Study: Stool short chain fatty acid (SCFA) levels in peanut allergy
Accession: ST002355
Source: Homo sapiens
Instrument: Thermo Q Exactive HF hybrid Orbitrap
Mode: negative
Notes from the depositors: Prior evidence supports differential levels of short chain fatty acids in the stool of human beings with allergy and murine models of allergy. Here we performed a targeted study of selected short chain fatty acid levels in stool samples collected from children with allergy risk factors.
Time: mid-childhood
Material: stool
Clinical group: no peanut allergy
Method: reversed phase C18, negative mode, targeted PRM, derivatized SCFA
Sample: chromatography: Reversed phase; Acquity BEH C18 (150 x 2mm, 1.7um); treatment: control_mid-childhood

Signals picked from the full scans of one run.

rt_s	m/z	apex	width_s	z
283	284.100	2.6e4	31	-
283	288.074	2.5e4	13	-
283	182.047	2.4e4	9	-
283	204.041	2.3e4	7	-
283	287.126	2.2e4	5	-
283	152.001	2.1e4	3	-
283	295.116	2.0e4	3	-
283	262.912	1.9e4	3	-
284	293.101	4.4e4	57	-
284	309.095	3.0e4	51	-
284	297.111	2.3e4	8	-
284	249.074	2.9e4	56	-
284	254.078	2.3e4	2	-
284	256.069	2.3e4	26	-
284	348.106	2.0e4	6	-
284	188.067	2.8e4	2	-
284	171.031	2.4e4	2	-
284	173.023	2.2e4	6	-
285	217.050	2.4e4	5	-
285	292.069	2.0e4	7	-
285	208.036	1.7e4	5	-
285	241.050	3.4e4	66	-
285	185.067	2.9e4	55	-
285	340.117	2.5e4	17	-
286	174.051	3.2e4	17	-
286	358.127	2.4e4	12	-
286	330.096	2.4e4	8	-
286	194.076	2.2e4	6	-
286	226.927	1.7e4	2	-
286	244.094	2.3e4	1	-
286	267.085	2.2e4	6	-
286	272.116	2.0e4	6	-
286	208.934	1.9e4	8	-
286	205.084	1.9e4	4	-
286	195.002	1.8e4	2	-
286	182.921	1.7e4	4	-
286	154.927	1.6e4	2	-
286	174.886	2.5e4	2	-
286	294.121	2.1e4	13	-
286	170.944	1.9e4	8	-
286	307.080	1.7e4	4	-
286	158.056	3.7e4	2	-
286	310.116	2.7e4	26	-
286	243.089	2.3e4	4	-
286	238.073	2.0e4	4	-
287	206.033	2.2e4	6	-
287	197.923	2.2e4	3	-
287	304.914	2.1e4	6	-
287	254.090	4.6e4	53	-
287	199.039	3.0e4	79	-
287	205.867	2.4e4	7	-
287	279.074	2.0e4	1	-
287	325.117	1.9e4	3	-
288	306.121	1.7e4	4	-
288	158.056	3.7e4	2	-
288	230.078	3.2e4	67	-
288	188.067	3.0e4	5	-
288	315.085	1.9e4	2	-
288	342.095	1.6e4	2	-
288	161.055	2.4e4	12	-
288	160.014	2.4e4	11	-
289	176.093	1.8e4	3	-
289	261.099	2.5e4	29	-
289	257.958	2.0e4	3	-
289	316.948	1.7e4	2	-
289	158.056	4.4e4	2	-
289	257.089	3.5e4	49	-
289	151.070	2.2e4	16	-
289	313.117	2.2e4	3	-
289	258.063	2.2e4	4	-
289	163.027	2.2e4	3	-
289	275.126	1.8e4	2	-
289	294.111	1.8e4	4	-
289	288.074	1.7e4	2	-
289	223.047	3.5e4	45	-
289	290.101	3.0e4	24	-
289	197.056	2.3e4	7	-
290	265.058	2.2e4	3	-
290	326.101	2.1e4	3	-
290	285.074	2.0e4	4	-
290	349.127	2.0e4	3	-
290	277.069	1.8e4	4	-
290	215.868	2.4e4	8	-
290	197.923	2.4e4	4	-
290	154.927	2.0e4	2	-
291	171.077	2.2e4	4	-
291	246.886	1.9e4	4	-
291	158.055	2.9e4	3	-
291	160.070	1.8e4	2	-
291	217.962	3.1e4	60	-
291	204.035	1.8e4	3	-
291	195.002	1.7e4	2	-
291	346.127	2.8e4	47	-
291	152.001	2.4e4	29	-
292	158.056	4.2e4	15	-
292	229.050	4.1e4	60	-
292	240.074	4.0e4	42	-
292	188.067	3.0e4	2	-
292	265.106	2.9e4	32	-
292	310.106	2.5e4	5	-
292	254.078	2.2e4	6	-
292	156.049	2.2e4	9	-
292	217.050	2.1e4	10	-
292	322.116	2.1e4	6	-
292	213.055	2.1e4	3	-
292	178.081	2.0e4	6	-
292	244.095	2.0e4	2	-
292	196.083	1.9e4	2	-
292	199.083	2.9e4	59	-
292	171.957	2.5e4	23	-
292	255.110	2.1e4	11	-
292	300.085	2.0e4	2	-
292	226.050	1.8e4	5	-
292	182.921	1.7e4	2	-
292	299.090	3.0e4	18	-
292	236.926	1.8e4	3	-
292	272.115	1.8e4	2	-
293	228.052	2.7e4	7	-
293	203.034	2.2e4	6	-
293	324.122	2.1e4	4	-
293	208.934	2.0e4	6	-
293	180.052	3.1e4	77	-
293	221.079	3.1e4	56	-
293	188.066	2.9e4	6	-
293	179.065	2.6e4	18	-
293	211.062	2.5e4	8	-
293	226.058	2.4e4	7	-
293	318.096	2.3e4	9	-
293	219.100	2.2e4	22	-
293	239.068	2.2e4	4	-
293	342.132	2.1e4	5	-
294	188.082	2.2e4	4	-
294	206.033	2.2e4	6	-
294	277.094	2.1e4	5	-
294	427.148	1.8e4	4	-
294	290.101	2.8e4	13	-
294	330.096	1.9e4	2	-
294	303.085	3.5e4	60	-
294	245.116	2.2e4	7	-
294	329.112	2.0e4	4	-
294	268.084	2.0e4	2	-
294	228.099	1.9e4	3	-
294	171.052	1.8e4	2	-
294	307.116	3.6e4	63	-
294	180.060	2.9e4	65	-
294	188.067	2.8e4	7	-
294	267.110	2.6e4	46	-
294	163.070	2.6e4	10	-
294	312.095	2.2e4	2	-
294	322.116	2.1e4	3	-
295	261.074	4.4e4	36	-
295	215.034	3.5e4	65	-
295	268.105	3.4e4	51	-
295	171.031	3.0e4	33	-
295	251.090	3.0e4	52	-
295	304.116	3.0e4	37	-
295	295.105	2.8e4	7	-
295	250.058	2.7e4	38	-
295	195.060	2.6e4	8	-
295	187.039	2.5e4	46	-
295	306.121	2.5e4	5	-
295	194.076	2.4e4	8	-
295	299.126	2.4e4	4	-
295	272.115	2.3e4	8	-
295	333.132	2.3e4	6	-
295	326.101	2.3e4	5	-
295	249.110	2.2e4	8	-
295	171.077	2.2e4	5	-
295	254.079	2.2e4	4	-
295	275.126	2.1e4	2	-
295	271.105	2.0e4	5	-
295	190.020	2.0e4	3	-
295	260.090	2.0e4	7	-
295	161.056	2.6e4	11	-
295	206.076	2.2e4	16	-
295	154.927	2.0e4	5	-
296	358.127	2.7e4	12	-
296	174.051	2.3e4	6	-
296	288.122	1.8e4	3	-
296	292.069	1.8e4	1	-
296	245.068	3.2e4	47	-
296	170.012	2.9e4	67	-
296	204.041	2.2e4	2	-
296	182.093	2.2e4	2	-
296	229.988	2.0e4	2	-
296	180.088	1.9e4	2	-
297	195.002	2.0e4	2	-
297	262.912	1.8e4	2	-
297	236.929	4.3e4	22	-
297	228.955	2.3e4	13	-
297	205.084	2.3e4	7	-
297	151.070	2.1e4	6	-
297	316.948	2.1e4	10	-
297	236.926	1.8e4	4	-
298	279.110	1.7e4	2	-
298	156.077	2.5e4	69	-
298	192.060	2.3e4	19	-
298	187.941	2.1e4	10	-
298	313.117	1.9e4	2	-
298	186.025	1.8e4	2	-
